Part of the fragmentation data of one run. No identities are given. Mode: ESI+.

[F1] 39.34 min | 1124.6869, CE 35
994.530 | 384 / 995.525 | 623 / 1038.683 | 429 / 1065.562 | 4382 / 1066.552 | 9999 / 1067.535 | 339 / 1096.709 | 390 / 1105.713 | 1335 / 1106.637 | 2331

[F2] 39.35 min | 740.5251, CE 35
599.449 | 9999

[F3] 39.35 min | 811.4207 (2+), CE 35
666.519 | 1144 / 680.220 | 3518 / 680.924 | 1387 / 722.824 | 1064 / 723.463 | 484 / 728.013 | 457 / 736.890 | 9999 / 737.842 | 410 / 788.280 | 1195 / 789.016 | 663 / 793.558 | 587 / 1065.327 | 350 / 1066.437 | 789 / 1164.514 | 721 / 1165.533 | 1438 / 1166.614 | 422 / 1222.485 | 575

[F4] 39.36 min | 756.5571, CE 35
277.229 | 1964 / 327.049 | 811 / 337.150 | 1105 / 340.112 | 2632 / 431.155 | 3469 / 476.325 | 471 / 477.365 | 929 / 478.498 | 7826 / 496.441 | 5869 / 500.407 | 9999 / 503.360 | 833 / 518.190 | 1368 / 541.414 | 1577 / 545.363 | 491 / 559.451 | 741 / 573.686 | 500 / 602.483 | 1971 / 610.040 | 2240 / 615.220 | 1473 / 615.839 | 1659 / 624.506 | 1516 / 628.524 | 1147 / 633.014 | 1272 / 640.378 | 1622 / 656.503 | 500 / 681.901 | 2063 / 724.522 | 1837 / 747.904 | 3303

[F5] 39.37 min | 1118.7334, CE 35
680.884 | 2272 / 682.209 | 6005 / 790.302 | 2448 / 963.029 | 2274 / 1015.202 | 6005 / 1030.066 | 1510 / 1060.535 | 9999 / 1062.105 | 2481

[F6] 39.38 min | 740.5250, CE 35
599.354 | 9999

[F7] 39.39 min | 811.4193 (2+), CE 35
666.295 | 914 / 680.194 | 4221 / 680.940 | 1582 / 722.878 | 1612 / 727.919 | 376 / 736.785 | 9999 / 737.562 | 2824 / 788.481 | 1994 / 793.313 | 460 / 794.100 | 798 / 802.132 | 406 / 995.575 | 317 / 1065.350 | 325 / 1066.435 | 635 / 1164.501 | 637 / 1165.479 | 1787 / 1166.401 | 757 / 1221.662 | 372 / 1222.535 | 676 / 1223.534 | 356

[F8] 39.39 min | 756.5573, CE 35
408.360 | 506 / 429.453 | 931 / 452.348 | 828 / 461.437 | 729 / 478.223 | 2397 / 480.226 | 1070 / 496.180 | 6777 / 500.320 | 9999 / 505.443 | 373 / 518.978 | 981 / 541.243 | 1180 / 545.147 | 384 / 559.321 | 1898 / 565.292 | 506 / 571.122 | 312 / 573.583 | 908 / 574.815 | 545 / 600.385 | 1578 / 601.670 | 4011 / 603.473 | 2291 / 615.300 | 5219 / 654.690 | 2081 / 674.040 | 647 / 703.483 | 826 / 710.192 | 372 / 716.264 | 440 / 738.680 | 2656 / 739.682 | 1605

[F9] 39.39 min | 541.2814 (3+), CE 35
340.299 | 437 / 491.365 | 1468 / 497.876 | 409 / 509.763 | 1082 / 525.579 | 591 / 679.999 | 463 / 736.487 | 9999

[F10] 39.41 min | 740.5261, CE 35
599.403 | 9999

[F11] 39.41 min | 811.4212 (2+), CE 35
666.199 | 994 / 666.812 | 372 / 680.288 | 4458 / 681.017 | 1778 / 722.751 | 1145 / 723.558 | 616 / 728.414 | 878 / 736.746 | 9999 / 737.493 | 3357 / 788.385 | 1758 / 789.107 | 597 / 793.564 | 845 / 794.361 | 371 / 802.028 | 429 / 995.495 | 362 / 1065.367 | 377 / 1066.460 | 501 / 1164.630 | 927 / 1165.590 | 1958 / 1166.486 | 620 / 1222.534 | 818 / 1223.592 | 410

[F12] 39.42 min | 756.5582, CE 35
270.131 | 602 / 322.003 | 512 / 391.298 | 1045 / 419.243 | 776 / 428.143 | 529 / 433.443 | 716 / 442.543 | 455 / 471.015 | 1595 / 478.444 | 1288 / 489.827 | 595 / 496.193 | 3576 / 499.434 | 806 / 500.273 | 9999 / 502.504 | 734 / 513.209 | 1175 / 545.373 | 2106 / 560.648 | 443 / 573.451 | 749 / 601.621 | 586 / 609.491 | 972 / 615.582 | 3056 / 647.928 | 2232 / 671.357 | 2165 / 698.096 | 1488 / 707.093 | 754 / 714.276 | 1125 / 728.674 | 759 / 738.437 | 962

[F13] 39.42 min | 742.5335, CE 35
599.474 | 978 / 600.424 | 1189 / 601.452 | 9999

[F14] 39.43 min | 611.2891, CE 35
175.139 | 312 / 195.089 | 1299 / 196.150 | 785 / 197.160 | 336 / 236.210 | 529 / 237.163 | 323 / 355.330 | 340 / 365.282 | 409 / 366.240 | 784 / 367.267 | 970 / 368.257 | 635 / 369.260 | 791 / 370.266 | 810 / 397.177 | 3193 / 398.243 | 6703 / 399.343 | 8236 / 436.375 | 781 / 437.370 | 778 / 438.344 | 1115 / 448.321 | 1815 / 449.244 | 6879 / 450.301 | 9999 / 579.223 | 4375 / 593.372 | 582 / 594.411 | 440

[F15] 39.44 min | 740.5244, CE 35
599.406 | 9999

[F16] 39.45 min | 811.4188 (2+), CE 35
666.627 | 1050 / 680.379 | 5131 / 722.729 | 855 / 723.603 | 376 / 727.821 | 407 / 736.946 | 9999 / 737.887 | 618 / 788.265 | 1660 / 789.040 | 738 / 793.630 | 734 / 802.062 | 386 / 1066.506 | 585 / 1164.517 | 549 / 1165.521 | 1338 / 1166.547 | 651 / 1222.532 | 587

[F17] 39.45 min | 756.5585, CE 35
303.035 | 551 / 312.816 | 763 / 393.334 | 947 / 419.681 | 534 / 462.719 | 2340 / 476.156 | 454 / 478.403 | 9999 / 496.384 | 1296 / 500.324 | 9345 / 508.505 | 535 / 518.404 | 2118 / 559.559 | 1133 / 570.905 | 973 / 573.549 | 1709 / 598.428 | 611 / 599.538 | 475 / 601.566 | 1362 / 605.654 | 1410 / 607.896 | 1111 / 615.629 | 3623 / 622.180 | 967 / 624.885 | 2330 / 634.512 | 1310 / 658.539 | 526 / 685.236 | 789 / 699.477 | 788 / 737.824 | 1467 / 738.448 | 1697

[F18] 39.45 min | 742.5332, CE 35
599.381 | 1157 / 600.574 | 2033 / 601.423 | 9999

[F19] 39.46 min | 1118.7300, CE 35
485.493 | 9999 / 533.676 | 2593 / 610.519 | 4963 / 667.172 | 5014 / 730.579 | 1382 / 829.463 | 7587 / 839.032 | 2881 / 876.181 | 1382 / 939.215 | 5864 / 956.373 | 5478 / 1007.748 | 3974

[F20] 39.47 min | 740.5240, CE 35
599.371 | 9999

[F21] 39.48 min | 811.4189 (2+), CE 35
666.206 | 1376 / 666.954 | 317 / 680.260 | 4585 / 680.983 | 1745 / 722.837 | 1218 / 723.639 | 427 / 728.119 | 601 / 736.773 | 9999 / 737.496 | 3774 / 788.271 | 1335 / 789.044 | 807 / 793.684 | 888 / 802.193 | 629 / 995.433 | 511 / 1065.348 | 333 / 1066.395 | 565 / 1164.497 | 801 / 1165.536 | 2243 / 1166.597 | 657 / 1221.598 | 306 / 1222.475 | 889 / 1223.577 | 316

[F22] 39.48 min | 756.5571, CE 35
364.125 | 625 / 441.146 | 696 / 448.356 | 497 / 478.468 | 9979 / 492.564 | 2154 / 494.222 | 1041 / 496.584 | 4592 / 500.446 | 9042 / 502.874 | 5502 / 539.652 | 568 / 544.540 | 1273 / 546.332 | 777 / 566.219 | 2095 / 582.666 | 718 / 600.464 | 1058 / 608.160 | 997 / 609.312 | 1116 / 615.392 | 9999 / 616.011 | 1805 / 642.579 | 1130 / 659.668 | 954 / 679.405 | 539 / 695.520 | 3357 / 707.480 | 1152 / 713.165 | 596 / 738.559 | 5200 / 740.420 | 1064 / 741.764 | 1482

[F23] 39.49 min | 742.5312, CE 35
599.365 | 742 / 601.288 | 9999

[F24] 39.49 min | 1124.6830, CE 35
994.622 | 691 / 995.660 | 661 / 1037.607 | 352 / 1038.650 | 418 / 1065.629 | 9276 / 1066.619 | 9999 / 1095.615 | 315 / 1096.698 | 363 / 1105.664 | 2143 / 1106.641 | 2512

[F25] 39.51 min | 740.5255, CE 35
599.366 | 9999

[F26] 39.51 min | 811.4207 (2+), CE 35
666.295 | 1493 / 667.006 | 326 / 680.248 | 5478 / 681.024 | 1748 / 722.845 | 1427 / 723.460 | 355 / 728.152 | 558 / 736.765 | 9999 / 737.473 | 3391 / 788.514 | 2357 / 793.518 | 856 / 794.289 | 587 / 995.443 | 410 / 1065.600 | 446 / 1066.510 | 771 / 1164.509 | 867 / 1165.477 | 1963 / 1166.591 | 535 / 1221.684 | 414 / 1222.601 | 1056 / 1223.556 | 392

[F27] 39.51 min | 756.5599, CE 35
321.122 | 1114 / 418.952 | 4765 / 453.163 | 1806 / 467.977 | 848 / 476.346 | 3530 / 478.318 | 7280 / 496.473 | 4863 / 499.476 | 1250 / 500.505 | 9999 / 502.725 | 1125 / 504.749 | 803 / 511.583 | 3283 / 539.250 | 691 / 550.424 | 884 / 552.817 | 768 / 571.632 | 2822 / 573.590 | 6367 / 599.241 | 2544 / 601.136 | 1198 / 607.573 | 687 / 615.360 | 6791 / 621.965 | 1279 / 677.714 | 915 / 713.299 | 1359 / 733.342 | 1948 / 738.130 | 7031 / 738.905 | 3383 / 753.506 | 1819

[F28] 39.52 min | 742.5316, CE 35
599.415 | 934 / 600.589 | 1601 / 601.456 | 9999

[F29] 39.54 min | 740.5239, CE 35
599.384 | 9999

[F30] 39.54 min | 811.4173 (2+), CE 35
666.216 | 1220 / 667.084 | 413 / 680.180 | 4462 / 680.896 | 1880 / 722.804 | 1152 / 723.619 | 352 / 728.531 | 348 / 736.315 | 1171 / 736.959 | 9999 / 737.888 | 534 / 788.288 | 1295 / 789.036 | 873 / 793.680 | 1257 / 995.450 | 347 / 1065.388 | 301 / 1066.425 | 591 / 1164.467 | 762 / 1165.483 | 1870 / 1166.529 | 644 / 1222.556 | 759

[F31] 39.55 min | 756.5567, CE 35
340.302 | 521 / 349.242 | 616 / 476.330 | 2766 / 478.181 | 5771 / 494.387 | 916 / 496.410 | 6127 / 499.588 | 2196 / 500.501 | 4587 / 502.238 | 4658 / 516.308 | 352 / 518.201 | 917 / 560.288 | 1199 / 573.309 | 1213 / 597.256 | 954 / 615.356 | 9999 / 639.123 | 5053 / 645.452 | 1421 / 653.598 | 787 / 658.478 | 732 / 668.290 | 1363 / 695.387 | 1534 / 724.627 | 1394 / 738.432 | 504 / 740.402 | 1224 / 744.823 | 701

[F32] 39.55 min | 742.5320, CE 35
599.435 | 884 / 601.305 | 9999

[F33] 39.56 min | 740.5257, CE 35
599.410 | 9999

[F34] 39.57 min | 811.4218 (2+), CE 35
665.850 | 337 / 666.494 | 1198 / 680.255 | 4929 / 681.078 | 1063 / 723.034 | 1262 / 728.179 | 657 / 736.824 | 9999 / 737.531 | 2295 / 788.323 | 1171 / 789.050 | 961 / 793.768 | 948 / 802.195 | 318 / 995.429 | 433 / 1065.407 | 337 / 1066.515 | 892 / 1164.581 | 820 / 1165.585 | 1404 / 1166.516 | 580 / 1221.792 | 324 / 1222.596 | 610

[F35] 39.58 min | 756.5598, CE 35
371.265 | 1132 / 478.324 | 5112 / 496.472 | 4511 / 500.394 | 9999 / 518.351 | 2333 / 571.266 | 738 / 573.519 | 1937 / 589.660 | 343 / 594.315 | 781 / 595.326 | 1913 / 613.259 | 1033 / 614.315 | 1384 / 615.282 | 6386 / 631.978 | 998 / 702.337 | 459 / 738.452 | 2878 / 741.393 | 2121

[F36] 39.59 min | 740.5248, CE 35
599.418 | 9999

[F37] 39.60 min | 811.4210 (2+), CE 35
666.217 | 1099 / 666.901 | 305 / 680.246 | 3549 / 681.011 | 1426 / 723.012 | 1144 / 736.914 | 9999 / 737.984 | 462 / 788.348 | 1432 / 789.071 | 529 / 793.604 | 722 / 802.089 | 455 / 995.358 | 364 / 1065.424 | 345 / 1066.472 | 652 / 1164.523 | 668 / 1165.543 | 1526 / 1222.506 | 690 / 1223.646 | 337

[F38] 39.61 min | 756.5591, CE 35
290.111 | 356 / 365.055 | 374 / 478.297 | 1144 / 500.420 | 4770 / 518.135 | 780 / 544.361 | 2090 / 559.264 | 1067 / 571.907 | 2531 / 573.341 | 1839 / 589.717 | 317 / 615.500 | 9999 / 709.964 | 2491 / 715.393 | 568 / 721.477 | 339 / 738.265 | 3669 / 739.614 | 1546 / 754.617 | 781

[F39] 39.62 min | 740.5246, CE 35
599.403 | 9999

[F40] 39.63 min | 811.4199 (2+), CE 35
666.145 | 1078 / 666.918 | 404 / 680.415 | 5659 / 681.414 | 372 / 723.136 | 1193 / 736.430 | 1529 / 737.053 | 9999 / 737.950 | 528 / 788.391 | 1675 / 789.174 | 570 / 793.193 | 468 / 794.140 | 770 / 995.555 | 322 / 1065.493 | 461 / 1066.443 | 663 / 1164.609 | 856 / 1165.614 | 1515 / 1166.587 | 446 / 1222.552 | 698

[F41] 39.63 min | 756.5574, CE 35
414.052 | 792 / 430.248 | 4697 / 449.777 | 3181 / 478.374 | 1072 / 496.433 | 8471 / 499.461 | 3923 / 504.139 | 2517 / 573.285 | 4855 / 615.366 | 9999 / 650.273 | 1522 / 666.141 | 2583 / 702.980 | 5331 / 738.220 | 7382 / 740.060 | 1457

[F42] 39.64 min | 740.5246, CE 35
599.367 | 9999

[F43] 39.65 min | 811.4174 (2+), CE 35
666.567 | 1200 / 680.237 | 4470 / 680.987 | 1550 / 722.947 | 1421 / 727.986 | 551 / 736.801 | 9999 / 737.477 | 3991 / 788.441 | 2290 / 789.464 | 502 / 793.571 | 699 / 802.144 | 397 / 995.472 | 375 / 1065.414 | 392 / 1066.476 | 534 / 1164.645 | 673 / 1165.506 | 1538 / 1166.501 | 737 / 1221.830 | 476 / 1222.673 | 612 / 1223.569 | 389

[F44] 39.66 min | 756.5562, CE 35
478.366 | 7494 / 479.391 | 513 / 494.163 | 1185 / 496.362 | 7006 / 498.660 | 981 / 500.093 | 6581 / 500.707 | 570 / 502.023 | 1158 / 513.271 | 1258 / 518.592 | 1056 / 541.696 | 1651 / 573.508 | 3625 / 599.328 | 749 / 609.449 | 926 / 615.427 | 9999 / 646.047 | 814 / 715.336 | 365 / 737.947 | 2138 / 739.214 | 1910

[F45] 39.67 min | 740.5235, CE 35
599.372 | 9999

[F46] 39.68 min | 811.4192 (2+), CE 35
666.172 | 954 / 666.928 | 334 / 680.388 | 4929 / 722.971 | 1087 / 728.596 | 367 / 736.982 | 9999 / 788.475 | 1452 / 793.616 | 695 / 1065.474 | 305 / 1066.547 | 547 / 1164.461 | 502 / 1165.528 | 1210 / 1166.566 | 480 / 1221.604 | 326 / 1222.576 | 502

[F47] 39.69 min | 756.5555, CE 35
262.753 | 484 / 398.270 | 538 / 401.282 | 1338 / 448.385 | 1046 / 476.233 | 1291 / 478.461 | 3613 / 493.982 | 750 / 496.276 | 8085 / 499.260 | 1749 / 500.311 | 9999 / 502.551 | 554 / 518.231 | 621 / 525.810 | 2250 / 561.476 | 1093 / 571.317 | 2678 / 573.313 | 8066 / 576.833 | 1504 / 583.394 | 665 / 600.645 | 567 / 607.438 | 728 / 614.444 | 609 / 615.343 | 6537 / 652.144 | 1599 / 699.427 | 674 / 703.370 | 852 / 711.257 | 1261 / 732.397 | 485 / 738.323 | 3825

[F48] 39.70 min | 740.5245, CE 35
599.383 | 9999

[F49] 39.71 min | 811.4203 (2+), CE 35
666.200 | 980 / 680.405 | 5829 / 681.470 | 373 / 723.092 | 1457 / 728.060 | 457 / 736.802 | 9999 / 737.550 | 2431 / 788.670 | 2254 / 793.350 | 435 / 794.102 | 730 / 994.424 | 314 / 995.457 | 370 / 1065.453 | 429 / 1066.472 | 673 / 1164.681 | 793 / 1165.573 | 1622 / 1166.593 | 450 / 1222.506 | 784

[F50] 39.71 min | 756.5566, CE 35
310.000 | 691 / 343.955 | 1349 / 371.894 | 788 / 393.907 | 1154 / 477.253 | 702 / 478.499 | 2639 / 494.559 | 949 / 496.361 | 9140 / 500.366 | 9999 / 501.717 | 2910 / 559.145 | 399 / 573.572 | 1670 / 587.732 | 746 / 601.374 | 815 / 607.591 | 986 / 609.556 | 794 / 614.354 | 1858 / 615.578 | 5463 / 625.192 | 345 / 635.531 | 495 / 678.995 | 718 / 695.904 | 1445 / 699.636 | 1321 / 703.697 | 1110 / 716.291 | 1402 / 721.068 | 346 / 738.451 | 3554 / 746.707 | 1363

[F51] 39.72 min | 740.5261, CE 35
599.370 | 9999

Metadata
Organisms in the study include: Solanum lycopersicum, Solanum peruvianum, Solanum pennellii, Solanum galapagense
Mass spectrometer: LTQ-FT (Thermo Fisher Scientific)
Sample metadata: tissue: fruit; cultivar: LA0372; organism: Solanum peruvianum
Title: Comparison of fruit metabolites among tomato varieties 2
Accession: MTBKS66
